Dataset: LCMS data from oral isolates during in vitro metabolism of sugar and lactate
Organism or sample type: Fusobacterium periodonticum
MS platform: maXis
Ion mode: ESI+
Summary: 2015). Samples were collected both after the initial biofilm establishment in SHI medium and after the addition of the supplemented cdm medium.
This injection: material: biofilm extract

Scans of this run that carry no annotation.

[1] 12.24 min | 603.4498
<mz_values>133.0841 164.0683 182.0457 200.1205 299.9026 363.9199 465.3927 543.2734 601.8564 603.4437</mz_values>
<intensity_values>5 6 5 5 5 5 13 5 5 100</intensity_values>

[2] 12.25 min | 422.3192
<mz_values>130.0710 223.9645 328.9630 356.1422 363.1800 368.1463 376.6594 378.9971 379.2684 422.3141</mz_values>
<intensity_values>8 7 9 12 7 8 9 8 10 100</intensity_values>

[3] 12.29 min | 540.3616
<mz_values>250.1842 265.9766 281.7807 365.0901 417.2499 433.3211 507.4923 521.5130 538.3612 540.3552</mz_values>
<intensity_values>5 4 5 5 5 4 5 4 6 100</intensity_values>

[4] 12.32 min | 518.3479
<mz_values>155.0939 177.1067 231.1725 236.1983 279.0048 330.2094 339.2317 515.3876 516.3937 518.3410</mz_values>
<intensity_values>4 4 3 3 4 4 4 29 30 100</intensity_values>

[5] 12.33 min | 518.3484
<mz_values>155.0691 271.3131 329.2085 386.8324 479.5796 480.2117 482.7576 515.3925 516.3937 516.8425</mz_values>
<intensity_values>14 12 12 12 18 13 13 100 93 18</intensity_values>

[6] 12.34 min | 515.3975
<mz_values>155.1063 156.0869 166.0857 226.9497 248.8517 401.3788 427.3062 482.1019 501.2263 505.2980</mz_values>
<intensity_values>73 77 72 100 66 72 97 74 94 81</intensity_values>

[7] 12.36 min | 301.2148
<mz_values>98.0630 164.9898 201.1268 218.9092 223.8244 240.2397 257.2477 258.2493 276.2723 301.2117</mz_values>
<intensity_values>11 9 8 10 9 17 16 32 10 100</intensity_values>

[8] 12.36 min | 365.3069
<mz_values>147.1144 158.9568 243.1054 313.1978 322.9625 325.2161 327.2332 334.3122 335.2480 365.3016</mz_values>
<intensity_values>3 3 3 3 3 3 4 3 3 100</intensity_values>

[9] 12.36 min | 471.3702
<mz_values>134.1031 153.1690 166.9871 197.9165 301.2193 327.2542 389.1569 429.2954 434.6851 471.3647</mz_values>
<intensity_values>7 7 7 8 7 7 7 7 8 100</intensity_values>

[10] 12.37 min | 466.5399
<mz_values>214.2553 215.0893 289.6929 296.2021 331.2191 413.8542 414.3645 463.3109 463.4351 466.5336</mz_values>
<intensity_values>12 11 8 10 9 8 11 8 9 100</intensity_values>

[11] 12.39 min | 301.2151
<mz_values>96.0864 110.1043 241.2438 257.2454 258.0681 258.2520 258.3079 259.2566 290.1570 301.2111</mz_values>
<intensity_values>7 8 6 10 7 31 7 21 9 100</intensity_values>

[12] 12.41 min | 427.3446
<mz_values>109.1000 226.9629 266.2869 296.9012 301.2046 326.2037 326.3016 425.1818 425.3726 427.3397</mz_values>
<intensity_values>13 17 17 13 17 13 14 15 13 100</intensity_values>
